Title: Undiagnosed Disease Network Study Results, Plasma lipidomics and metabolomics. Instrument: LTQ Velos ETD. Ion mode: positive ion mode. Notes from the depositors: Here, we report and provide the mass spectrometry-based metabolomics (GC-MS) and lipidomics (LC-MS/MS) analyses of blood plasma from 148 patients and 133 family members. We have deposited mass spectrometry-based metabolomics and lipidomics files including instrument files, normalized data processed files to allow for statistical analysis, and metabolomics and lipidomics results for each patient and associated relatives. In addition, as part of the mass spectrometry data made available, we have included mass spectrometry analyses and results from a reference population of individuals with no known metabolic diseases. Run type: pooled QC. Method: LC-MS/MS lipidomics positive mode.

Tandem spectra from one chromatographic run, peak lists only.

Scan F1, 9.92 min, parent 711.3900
over 40%: 653.394 | 10 to 40%: 369.158, 652.758 | up to 10%: 447.150, 581.239, 597.374, 625.553, 651.363, 693.499, 694.394

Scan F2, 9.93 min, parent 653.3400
over 40%: 369.183, 653.347 | 10 to 40%: 447.170, 541.159, 597.220 | up to 10%: 181.026, 353.189, 373.190, 515.392, 621.312

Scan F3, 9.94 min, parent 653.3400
over 40%: 369.214 | 10 to 40%: 447.197, 597.340 | up to 10%: 373.183, 593.369, 595.260, 596.462, 621.389, 635.495, 636.547

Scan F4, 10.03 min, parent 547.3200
over 40%: 529.426, 530.343 | 10 to 40%: 417.354, 459.320, 487.182, 489.333, 528.544 | up to 10%: 485.361, 511.506, 512.277

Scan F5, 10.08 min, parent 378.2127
over 40%: 99.073, 115.086, 157.034, 360.141, 361.180 | 10 to 40%: 123.158, 141.123, 248.221, 318.159, 343.228

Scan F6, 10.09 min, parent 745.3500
over 40%: 184.074 | 10 to 40%: 123.042, 133.086, 195.100, 631.235, 687.298 | up to 10%: 137.057, 181.083, 237.110, 255.120

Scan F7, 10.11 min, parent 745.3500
over 40%: 687.399, 727.664, 728.641 | 10 to 40%: 184.150, 615.468, 685.532, 726.913 | up to 10%: 559.390, 657.554, 683.564

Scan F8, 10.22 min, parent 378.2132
over 40%: 99.024, 157.064, 360.290, 361.239 | 10 to 40%: 111.108, 113.081, 123.148, 141.062, 248.181, 318.310

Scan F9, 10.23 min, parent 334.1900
over 40%: 316.195, 317.216 | 10 to 40%: 97.084, 99.114, 101.002, 113.037, 169.116, 171.185, 274.208, 299.222

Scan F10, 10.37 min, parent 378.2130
over 40%: 360.301, 361.232 | 10 to 40%: 99.102, 111.094, 113.057, 141.077, 157.145, 248.204, 343.268, 359.422

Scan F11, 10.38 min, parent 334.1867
over 40%: 316.341, 317.208 | 10 to 40%: 109.150, 115.131, 157.204, 169.191, 171.175, 204.154, 215.241, 274.232

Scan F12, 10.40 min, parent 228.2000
over 40%: 193.173, 211.191 | 10 to 40%: 175.180, 210.265 | up to 10%: 95.103, 109.143, 151.191

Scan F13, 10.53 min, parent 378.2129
over 40%: 99.130, 157.100, 360.236, 361.129 | 10 to 40%: 101.096, 111.128, 113.126, 115.056, 123.145, 248.194

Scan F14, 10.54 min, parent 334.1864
over 40%: 316.261, 317.161 | 10 to 40%: 97.060, 101.075, 115.111, 157.148, 167.148, 169.142, 171.079, 215.102

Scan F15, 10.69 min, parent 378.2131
over 40%: 99.061, 157.164, 360.210, 361.220 | 10 to 40%: 101.086, 113.080, 115.150, 141.162, 248.259, 318.290

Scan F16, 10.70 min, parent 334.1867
over 40%: 316.255, 317.259 | 10 to 40%: 99.137, 113.135, 115.088, 149.092, 167.068, 169.124, 171.108, 215.225

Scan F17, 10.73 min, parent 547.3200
over 40%: 528.676, 529.423, 530.325 | 10 to 40%: 417.309, 459.249, 487.130, 489.252, 511.405 | up to 10%: 433.288, 512.275

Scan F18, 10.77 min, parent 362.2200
over 40%: 345.173 | 10 to 40%: 97.056, 99.041, 157.024, 302.279, 344.183 | up to 10%: 113.111, 115.133, 123.150, 327.235

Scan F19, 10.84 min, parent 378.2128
over 40%: 99.061, 157.033, 360.342, 361.305 | 10 to 40%: 97.057, 101.126, 113.152, 248.259, 318.137, 343.293

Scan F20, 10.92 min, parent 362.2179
over 40%: 345.167, 362.215 | 10 to 40%: 99.059, 101.140, 113.130, 157.105, 344.355 | up to 10%: 96.993, 111.136, 302.087

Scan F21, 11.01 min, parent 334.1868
over 40%: 316.284, 317.137 | 10 to 40%: 97.088, 101.092, 109.054, 157.055, 169.083, 171.112, 215.177, 274.267

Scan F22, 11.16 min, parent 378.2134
over 40%: 97.063, 99.054, 157.136, 360.250, 361.264 | 10 to 40%: 113.113, 115.086, 248.123, 318.065, 343.256

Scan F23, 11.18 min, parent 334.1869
over 40%: 316.178, 317.167 | 10 to 40%: 101.027, 109.081, 113.057, 157.105, 169.138, 171.160, 215.227, 299.136

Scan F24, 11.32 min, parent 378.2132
over 40%: 99.041, 115.129, 156.985, 360.386, 361.193 | 10 to 40%: 97.136, 111.096, 123.108, 248.155, 318.223

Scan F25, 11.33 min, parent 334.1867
over 40%: 316.222, 317.171 | 10 to 40%: 97.108, 101.084, 115.153, 149.115, 157.072, 169.165, 171.133, 299.285

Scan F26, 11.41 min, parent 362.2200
over 40%: 345.177 | 10 to 40%: 97.083, 99.111, 157.120, 327.174, 344.350 | up to 10%: 113.135, 115.142, 123.090, 302.311

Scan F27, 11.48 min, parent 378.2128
over 40%: 99.087, 157.090, 360.306, 361.217 | 10 to 40%: 97.088, 111.124, 113.099, 123.064, 248.092, 359.341

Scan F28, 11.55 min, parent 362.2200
over 40%: 344.302, 345.207 | 10 to 40%: 97.098, 99.048, 113.132, 157.082, 302.182, 327.262 | up to 10%: 111.070, 343.272

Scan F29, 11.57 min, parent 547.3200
over 40%: 529.436 | 10 to 40%: 417.166, 459.285, 487.186, 489.368, 511.522, 528.647, 530.379 | up to 10%: 503.359, 512.366

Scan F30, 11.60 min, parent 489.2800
over 40%: 317.107, 335.117 | 10 to 40%: 204.982, 222.992 | up to 10%: 123.081, 133.086, 255.121, 265.002, 353.129, 377.128

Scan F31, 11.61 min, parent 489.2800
over 40%: 317.085, 377.089, 471.360 | 10 to 40%: 335.146, 401.179, 429.204, 431.394, 454.247, 472.315, 480.918

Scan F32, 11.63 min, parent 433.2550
over 40%: 415.292, 416.230 | 10 to 40%: 345.178, 373.165, 375.354, 397.324 | up to 10%: 319.219, 387.343, 389.211, 414.323

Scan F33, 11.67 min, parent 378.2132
over 40%: 99.085, 115.141, 360.267, 361.166 | 10 to 40%: 97.097, 141.118, 157.137, 248.166, 318.110, 359.307

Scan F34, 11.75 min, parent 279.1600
over 40%: 167.015, 261.172 | 10 to 40%: 149.040, 243.207 | up to 10%: 137.171, 191.114, 205.022, 219.074, 221.175, 233.221

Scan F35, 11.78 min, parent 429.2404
over 40%: 341.061, 369.274, 411.285 | 10 to 40%: 165.169, 297.213, 309.301, 311.313, 325.355, 355.232, 412.237

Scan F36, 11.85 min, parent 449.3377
over 40%: 449.342 | 10 to 40%: 393.256, 431.366 | up to 10%: 335.242, 361.403, 389.295, 391.347, 403.283, 413.410, 432.380

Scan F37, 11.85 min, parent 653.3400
over 40%: 353.189, 447.171, 653.338 | 10 to 40%: 117.010, 245.094, 323.178, 383.199, 391.108, 401.210, 417.160

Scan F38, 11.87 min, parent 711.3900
over 40%: 329.243, 653.338 | 10 to 40%: 447.170, 629.481 | up to 10%: 104.992, 123.042, 137.058, 223.094, 237.111, 405.228

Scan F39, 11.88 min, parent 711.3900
over 40%: 653.326 | 10 to 40%: 581.348, 651.264, 693.510 | up to 10%: 329.233, 339.231, 467.307, 623.230, 629.448, 694.456

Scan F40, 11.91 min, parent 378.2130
over 40%: 157.141, 360.305, 361.232 | 10 to 40%: 97.110, 113.075, 115.113, 141.109, 248.150, 318.208, 343.241

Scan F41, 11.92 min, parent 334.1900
over 40%: 316.231, 317.145 | 10 to 40%: 97.072, 113.099, 115.074, 157.048, 169.049, 171.217, 215.199, 299.219

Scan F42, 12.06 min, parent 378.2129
over 40%: 99.127, 157.095, 318.242, 360.309, 361.296 | 10 to 40%: 97.115, 113.040, 248.280, 343.266, 359.433

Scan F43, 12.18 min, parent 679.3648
over 40%: 619.454, 661.570, 662.583 | 10 to 40%: 435.355, 475.379, 477.275, 537.490, 549.244, 621.470, 643.388

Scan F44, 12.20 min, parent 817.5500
over 40%: 576.355, 632.388 | 10 to 40%: 631.511, 688.351 | up to 10%: 219.164, 575.740

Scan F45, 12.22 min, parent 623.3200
over 40%: 433.155, 434.159, 623.318 | 10 to 40%: 435.161 | up to 10%: 147.117, 148.121, 244.998, 295.110, 377.093, 378.096

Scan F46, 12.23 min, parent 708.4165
over 40%: 621.266 | 10 to 40%: 622.302, 648.012, 673.010, 690.676, 691.620 | up to 10%: 478.310, 518.168, 594.360, 678.508

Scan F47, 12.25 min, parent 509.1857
over 40%: 453.162 | 10 to 40%: 223.067 | up to 10%: 279.133, 397.094, 453.762

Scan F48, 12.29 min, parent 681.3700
over 40%: 621.417, 622.424, 663.152 | 10 to 40%: 500.540, 518.487, 551.329, 593.448, 639.427, 672.292, 673.152

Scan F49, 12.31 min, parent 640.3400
over 40%: 623.501 | 10 to 40%: 584.293, 622.372 | up to 10%: 283.298, 433.272, 434.293, 552.313, 583.216, 605.516, 631.778

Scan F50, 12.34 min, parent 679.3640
over 40%: 321.257, 323.348, 363.261, 448.424, 489.430, 497.418, 503.271, 565.585, 619.576, 662.320

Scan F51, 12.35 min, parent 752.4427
over 40%: 621.199, 622.334, 734.563, 735.566 | 10 to 40%: 692.446, 694.487, 717.393, 733.860, 743.391, 744.151

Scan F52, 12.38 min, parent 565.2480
over 40%: 509.233 | 10 to 40%: 335.184 | up to 10%: 215.136, 241.175, 271.292, 279.079, 453.153, 547.476

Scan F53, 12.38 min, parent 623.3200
over 40%: 434.158, 623.318 | 10 to 40%: 433.155, 435.161 | up to 10%: 147.117, 148.121, 244.998, 295.109, 377.092, 378.095

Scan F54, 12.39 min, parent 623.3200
over 40%: 566.326, 567.289 | 10 to 40%: 272.204, 336.214, 434.204, 510.240, 511.229 | up to 10%: 271.246, 337.195, 433.185

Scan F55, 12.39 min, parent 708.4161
over 40%: 621.483, 690.422, 691.587 | 10 to 40%: 411.342, 578.499, 646.890, 647.748, 648.576, 650.440, 673.628

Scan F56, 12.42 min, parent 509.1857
over 40%: 453.142 | 10 to 40%: 223.042 | up to 10%: 279.104, 297.139, 397.093, 453.781, 491.354

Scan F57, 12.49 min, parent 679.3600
over 40%: 619.368, 661.505, 662.589 | 10 to 40%: 435.264, 461.384, 549.387, 591.495, 621.385, 633.569, 635.405

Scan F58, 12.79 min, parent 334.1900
over 40%: 316.272, 317.134 | 10 to 40%: 101.067, 113.110, 115.157, 149.067, 157.087, 169.120, 171.167, 215.089

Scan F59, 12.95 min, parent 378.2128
over 40%: 99.066, 157.062, 360.260, 361.164 | 10 to 40%: 113.010, 115.156, 123.100, 141.065, 248.094, 318.212

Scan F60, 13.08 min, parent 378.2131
over 40%: 157.145, 360.406, 361.268 | 10 to 40%: 97.089, 113.129, 123.104, 141.076, 248.206, 318.300, 359.746
